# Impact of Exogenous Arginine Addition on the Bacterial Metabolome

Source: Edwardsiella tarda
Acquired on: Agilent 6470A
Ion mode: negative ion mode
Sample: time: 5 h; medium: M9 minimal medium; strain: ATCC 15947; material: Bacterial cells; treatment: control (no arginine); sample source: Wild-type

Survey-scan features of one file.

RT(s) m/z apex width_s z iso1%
371 248.1287 6.2e6 4 - -
371 391.0007 5.8e6 38 - -
371 331.0007 2.9e6 51 - -
371 203.0318 2.3e6 5 - -
371 216.1023 2.2e6 4 - -
371 246.9806 2.1e6 12 - -
371 306.9820 1.5e6 39 - -
371 316.1161 1.1e6 2 - -
371 325.0285 1.0e6 45 - -
371 406.0196 8.2e5 16 - -
371 135.0439 3.1e6 6 - -
371 373.0287 7.7e5 10 - -
372 298.9943 2.8e6 57 - -
372 224.0922 1.8e6 4 - -
372 197.0194 1.5e6 3 - -
372 270.1708 1.5e6 3 - -
372 275.0126 1.2e6 47 - -
372 356.9803 9.3e5 5 - -
373 223.0969 4.8e6 4 - -
373 255.0055 2.3e6 38 - -
373 436.9696 1.2e6 7 - -
373 460.1057 1.2e6 4 - -
373 447.0268 3.3e6 35 - -
373 199.0968 2.1e6 4 - -
373 409.0294 1.4e6 45 - -
373 267.0852 1.1e6 2 - -
373 559.0411 8.8e5 28 - -
374 405.0163 6.6e6 31 - -
374 353.0037 3.5e6 42 - -
374 365.0039 2.9e6 41 - -
374 209.0940 2.7e6 4 - -
374 463.0215 2.6e6 43 - -
374 207.9668 1.6e6 69 - -
374 417.0360 1.4e6 39 - -
374 273.1705 1.3e6 3 - -
374 173.1173 1.3e6 2 - -
374 361.0287 1.1e6 36 - -
374 320.9973 4.4e6 33 - -
374 329.0031 3.6e6 31 - -
374 367.0193 2.5e6 36 - -
374 330.9819 1.5e6 39 - -
374 207.1019 8.7e5 2 - -
374 260.9159 8.4e5 22 - -
375 361.0102 3.5e6 45 - -
375 278.9871 3.1e6 19 - -
375 316.9859 2.5e6 38 - -
375 343.0191 2.2e6 44 - -
375 496.9369 1.2e6 2 - -
375 456.2364 1.0e6 4 - -
375 394.9762 8.6e5 4 - -
375 453.0367 8.3e5 11 - -
375 357.0346 6.9e5 4 - -
375 281.0019 3.8e6 26 - -
375 254.9857 3.2e6 27 - -
375 363.0069 2.8e6 55 - -
375 397.0101 2.8e6 43 - -
375 292.9852 2.4e6 44 - -
375 347.0131 2.3e6 42 - -
375 350.0123 1.9e6 4 - -
375 304.0066 1.3e6 3 - -
375 449.0426 1.1e6 39 - -
375 128.9956 8.5e5 4 - -
375 378.9826 8.5e5 52 - -
375 164.9262 7.7e5 7 - -
375 396.8904 7.7e5 4 - -
376 449.0052 3.0e6 50 - -
376 386.9890 2.7e6 39 - -
376 342.9998 2.7e6 47 - -
376 229.0086 2.7e6 36 - -
376 252.0729 2.5e6 5 - -
376 327.0063 2.5e6 39 - -
376 290.9872 2.3e6 36 - -
376 313.0098 2.3e6 50 - -
376 310.9943 2.2e6 48 - -
376 433.0470 1.9e6 28 - -
376 307.0180 1.8e6 38 - -
376 377.0228 1.7e6 46 - -
376 336.0330 1.5e6 3 - -
376 421.9417 1.2e6 4 - -
376 328.9033 1.1e6 58 - -
376 383.0311 9.6e5 29 - -
376 443.0519 8.5e5 4 - -
377 268.9836 4.6e6 7 - -
377 389.0045 4.1e6 44 - -
377 344.9971 3.3e6 31 - -
377 312.9728 3.1e6 4 - -
377 403.0201 3.0e6 39 - -
377 295.0001 3.0e6 38 - -
377 379.0197 2.2e6 47 - -
377 399.0256 2.2e6 35 - -
377 319.0178 2.0e6 32 - -
377 425.0238 1.9e6 50 - -
377 408.1400 1.2e6 2 - -
377 523.0214 1.1e6 61 - -
377 351.0258 1.1e6 66 - -
377 113.0066 8.7e5 16 - -
377 237.1103 5.3e6 4 - -
377 418.9952 3.4e6 43 - -
377 408.9915 2.9e6 46 - -
377 266.9876 2.6e6 53 - -
377 393.0170 2.3e6 55 - -
377 430.9949 2.1e6 52 - -
377 270.9810 1.7e6 35 - -
377 434.9891 1.7e6 54 - -
377 436.9858 1.5e6 52 - -
377 322.9771 1.2e6 19 - -
378 326.9881 4.5e6 29 - -
378 479.0331 2.1e6 35 - -
378 215.0319 2.1e6 3 - -
378 407.0133 1.8e6 54 - -
378 147.0439 1.8e6 3 - -
378 328.9857 1.4e6 50 - -
378 509.0432 1.1e6 36 - -
378 473.0427 9.3e5 14 - -
378 356.9980 5.9e6 32 - -
378 221.0812 3.6e6 4 - -
378 184.9150 2.1e6 98 - -
378 392.9980 2.1e6 55 - -
378 258.9809 2.0e6 23 - -
378 282.9809 1.8e6 40 - -
378 531.0081 1.6e6 43 - -
378 480.2361 1.6e6 22 - -
378 296.9807 1.0e6 5 - -
379 256.9850 6.3e6 7 - -
379 305.0025 4.2e6 36 - -
379 350.9883 2.4e6 53 - -
379 427.0200 2.1e6 40 - -
379 467.0330 1.8e6 36 - -
379 214.1441 1.4e6 5 - -
379 375.0263 1.4e6 57 - -
379 543.0465 1.1e6 33 - -
379 413.0415 1.1e6 30 - -
380 465.0171 3.6e6 40 - -
380 385.0101 3.3e6 37 - -
380 325.0088 2.9e6 39 - -
380 380.9978 2.6e6 53 - -
380 384.1789 2.4e6 4 - -
380 443.0142 2.3e6 58 - -
380 387.0076 2.1e6 69 - -
380 529.0301 1.9e6 36 - -
380 466.9953 1.9e6 51 - -
380 461.0428 1.6e6 36 - -
380 411.0263 1.6e6 52 - -
380 461.0239 1.6e6 55 - -
380 491.0147 1.5e6 63 - -
380 442.9950 1.5e6 57 - -
380 444.9922 1.5e6 58 - -
380 311.1264 1.4e6 8 - -
380 389.0227 1.3e6 49 - -
380 478.9952 1.2e6 58 - -
380 381.0351 1.2e6 39 - -
380 523.0397 1.1e6 29 - -
380 455.0336 1.0e6 57 - -
380 489.0369 9.9e5 43 - -
380 423.0072 5.9e6 39 - -
380 149.0596 5.7e6 4 - -
380 433.0108 5.1e6 39 - -
380 455.0135 4.9e6 35 - -
380 310.0139 4.0e6 4 - -
380 322.9935 3.4e6 41 - -
380 338.9879 3.3e6 32 - -
380 439.0013 3.2e6 46 - -
380 451.0385 3.0e6 30 - -
380 403.0007 2.9e6 46 - -
380 355.0001 2.9e6 48 - -
380 445.0108 2.6e6 42 - -
380 411.0076 2.5e6 57 - -
380 481.0116 2.5e6 40 - -
380 342.9822 2.3e6 30 - -
380 409.0110 2.1e6 62 - -
380 483.0444 2.1e6 23 - -
380 532.2733 2.1e6 37 - -
380 398.9887 1.8e6 48 - -
380 527.0140 1.7e6 41 - -
380 267.1209 1.5e6 4 - -
380 410.9889 1.4e6 52 - -
380 491.0333 1.3e6 39 - -
380 366.9827 1.2e6 51 - -
380 402.9831 1.2e6 45 - -
380 441.0358 1.2e6 43 - -
380 443.0330 1.2e6 49 - -
380 493.0486 1.2e6 29 - -
380 577.0314 1.1e6 30 - -
380 423.0269 1.1e6 61 - -
380 439.0395 9.8e5 43 - -
380 450.9834 7.1e5 6 - -
381 483.0078 3.2e6 44 - -
381 413.0043 2.8e6 43 - -
381 312.9912 2.5e6 43 - -
381 463.0015 2.2e6 48 - -
381 513.0179 1.8e6 45 - -
381 457.0302 1.5e6 50 - -
381 475.0012 1.5e6 60 - -
381 489.0173 1.4e6 49 - -
381 595.0215 1.1e6 7 - -
381 415.0559 9.9e5 17 - -
381 541.0116 9.7e5 24 - -
381 437.0226 4.9e6 33 - -
381 378.1504 4.2e6 4 - -
381 453.0173 3.3e6 37 - -
381 166.0498 3.2e6 5 - -
381 280.9846 3.2e6 30 - -
381 197.0194 3.1e6 4 - -
381 436.9697 3.0e6 4 - -
381 497.0238 2.8e6 35 - -
381 382.9947 2.5e6 49 - -
381 394.9946 2.3e6 51 - -
381 429.0166 2.2e6 47 - -
381 446.1380 2.2e6 4 - -
381 357.0158 2.2e6 41 - -
381 257.1753 1.7e6 3 - -
381 225.1488 1.7e6 3 - -
381 401.0229 1.6e6 64 - -
381 193.0896 1.5e6 4 - -
381 300.1342 1.5e6 3 - -
381 545.0245 1.4e6 40 - -
381 535.0209 1.4e6 51 - -
381 507.0271 1.4e6 51 - -
381 412.9856 1.3e6 63 - -
381 327.0250 1.2e6 47 - -
381 407.0328 1.1e6 56 - -
381 404.9795 9.8e5 41 - -
381 555.0269 8.2e5 4 - -
381 481.0489 7.9e5 8 - -
382 295.2638 5.4e6 39 1 23
382 374.9886 4.0e6 26 - -
382 469.0289 3.8e6 32 - -
382 379.0006 3.8e6 43 - -
382 346.9938 3.1e6 32 - -
382 435.0070 3.1e6 43 - -
382 416.9986 2.9e6 57 - -
382 415.0011 2.8e6 49 - -
382 467.0133 2.4e6 45 - -
382 435.0265 2.4e6 37 - -
382 345.0159 2.3e6 49 - -
382 359.0132 2.2e6 35 - -
382 503.0145 2.1e6 43 - -
382 482.9743 1.8e6 5 - -
382 369.0169 1.7e6 70 - -
382 479.0141 1.7e6 55 - -
382 344.9789 1.5e6 14 - -
382 339.0242 1.2e6 44 - -
382 324.2175 1.1e6 2 - -
382 453.0354 8.5e5 29 - -
382 445.0480 8.3e5 17 - -
383 377.0035 4.5e6 22 - -
383 440.9977 3.5e6 42 - -
383 406.9949 3.2e6 41 - -
383 417.0165 3.1e6 40 - -
383 485.0238 2.1e6 38 - -
383 475.0205 1.8e6 52 - -
383 495.0076 1.8e6 49 - -
383 517.0304 1.5e6 45 - -
383 426.9821 1.4e6 43 - -
383 446.9891 1.4e6 55 - -
383 507.0077 1.3e6 58 - -
383 421.9417 1.2e6 4 - -
383 539.0341 1.1e6 41 - -
383 567.0279 1.0e6 37 - -
383 521.0240 9.0e5 54 - -
383 502.9953 8.5e5 4 - -
383 373.0281 7.9e5 9 - -
383 365.8875 7.4e5 36 - -
383 227.1282 6.5e6 4 - -
383 337.0093 3.1e6 38 - -
383 249.1103 2.2e6 4 - -
383 391.0197 2.1e6 38 - -
383 183.1380 2.0e6 4 - -
383 404.9979 1.8e6 51 - -
383 441.0175 1.7e6 61 - -
383 481.0294 1.7e6 40 - -
383 525.0182 1.5e6 43 - -
383 388.9853 1.4e6 48 - -
383 543.0079 1.2e6 48 - -
383 453.2253 1.0e6 7 - -
383 390.9829 8.3e5 6 - -
383 414.9827 8.1e5 55 - -
384 304.2125 2.3e6 4 - -
384 269.1391 2.1e6 7 - -
384 503.9449 2.1e6 4 - -
384 451.2098 1.2e6 19 - -
384 424.0103 8.8e5 4 - -
384 289.1054 5.6e6 4 - -
384 221.1177 4.1e6 4 - -
384 357.0929 2.5e6 4 - -
384 311.0873 1.4e6 3 - -
384 425.0801 9.5e5 3 - -
384 447.0620 7.9e5 4 - -
385 447.0076 2.3e6 53 - -
385 243.0997 2.0e6 3 - -
385 400.9858 1.4e6 58 - -
385 465.0527 1.2e6 27 - -
385 563.0136 1.2e6 36 - -
385 180.9879 9.3e5 8 - -
386 248.0971 6.0e6 4 - -
386 314.9876 4.7e6 9 - -
386 421.0108 3.6e6 39 - -
386 519.0261 2.9e6 37 - -
386 501.0356 2.5e6 32 - -
386 380.1392 2.4e6 4 - -
386 376.9850 2.4e6 39 - -
386 427.0016 2.1e6 63 - -
386 425.0044 2.0e6 51 - -
386 459.0268 1.9e6 41 - -
386 362.9882 1.9e6 41 - -
386 372.9911 1.8e6 48 - -
386 464.9980 1.7e6 57 - -
386 439.0197 1.6e6 51 - -
386 511.0394 1.6e6 31 - -
386 451.0205 1.6e6 68 - -
386 515.0504 1.5e6 25 - -
386 173.1173 1.4e6 3 - -
386 473.0239 1.3e6 61 - -
386 421.0290 1.3e6 51 - -
386 463.0390 1.2e6 35 - -
386 364.9854 1.2e6 66 - -
386 433.0296 1.2e6 65 - -
386 541.0312 1.0e6 40 - -
386 484.9858 9.0e5 31 - -
386 253.1441 6.6e6 4 - -
386 209.1539 6.6e6 4 - -
386 211.1332 4.4e6 4 - -
386 487.0197 4.0e6 35 - -
386 451.0014 3.9e6 44 - -
386 321.1314 3.8e6 4 - -
386 274.9759 3.0e6 6 - -
386 370.9943 2.8e6 41 - -
386 515.0141 2.7e6 40 - -
386 471.0075 2.6e6 44 - -
386 449.0230 2.3e6 37 - -
386 217.0475 2.2e6 4 - -
386 468.9917 2.1e6 47 - -
386 428.9982 2.1e6 58 - -
386 437.0042 1.9e6 65 - -
386 396.9915 1.9e6 64 - -
386 459.0083 1.8e6 60 - -
386 431.0320 1.8e6 40 - -
386 456.9918 1.8e6 45 - -
386 599.2579 1.8e6 38 - -
386 499.0022 1.6e6 48 - -
386 454.9950 1.3e6 61 - -
386 511.0015 1.2e6 51 - -
386 448.9858 1.2e6 51 - -
386 329.2329 1.2e6 7 - -
386 557.0245 1.1e6 36 - -
386 499.0398 1.1e6 38 - -
386 296.9783 9.7e5 11 - -
386 549.0372 9.6e5 24 - -
386 539.0146 9.2e5 48 - -
386 492.9919 8.3e5 29 - -
387 473.0038 3.2e6 44 - -
387 506.1953 2.2e6 4 - -
387 477.0170 2.1e6 43 - -
387 488.9981 1.8e6 45 - -
387 410.2206 1.8e6 3 - -
387 565.0111 1.7e6 40 - -
387 533.0426 1.6e6 36 - -
387 509.0236 1.5e6 41 - -
387 325.1301 1.4e6 4 - -
387 543.0273 8.8e5 29 - -
387 547.0210 2.1e6 40 - -
387 461.0050 2.0e6 52 - -
387 420.9917 1.8e6 51 - -
387 458.9887 1.3e6 60 - -
387 497.0047 1.3e6 58 - -
387 422.9890 1.2e6 63 - -
387 465.0355 8.8e5 38 - -
387 438.9820 7.7e5 33 - -
388 500.9986 1.9e6 49 - -
388 482.2517 1.6e6 10 - -
388 436.2100 1.4e6 8 - -
388 380.9787 9.7e5 23 - -
388 475.0386 7.7e5 26 - -
389 254.1758 2.1e6 4 - -
389 513.0358 1.2e6 34 - -
389 356.9789 1.1e6 21 - -
389 431.1703 1.0e6 2 - -
389 104.9526 8.9e5 90 - -
389 251.0919 4.2e6 4 - -
389 188.9506 2.7e6 4 - -
389 505.0106 2.7e6 42 - -
389 341.9847 2.5e6 4 - -
389 341.0612 2.0e6 4 - -
389 419.0137 1.9e6 70 - -
389 493.0112 1.8e6 57 - -
389 457.0107 1.7e6 57 - -
389 190.9477 1.7e6 3 - -
389 509.0047 1.3e6 60 - -
389 518.1721 1.2e6 3 - -
389 256.9386 1.2e6 2 - -
389 179.1068 1.2e6 2 - -
389 434.0128 7.9e5 8 - -
389 260.9159 7.3e5 39 - -
390 375.0067 2.4e6 52 - -
390 499.0201 1.7e6 43 - -
390 355.9641 1.6e6 4 - -
390 561.0379 1.5e6 37 - -
390 553.0113 1.2e6 41 - -
390 334.9770 1.2e6 17 - -
390 529.0108 1.1e6 70 - -
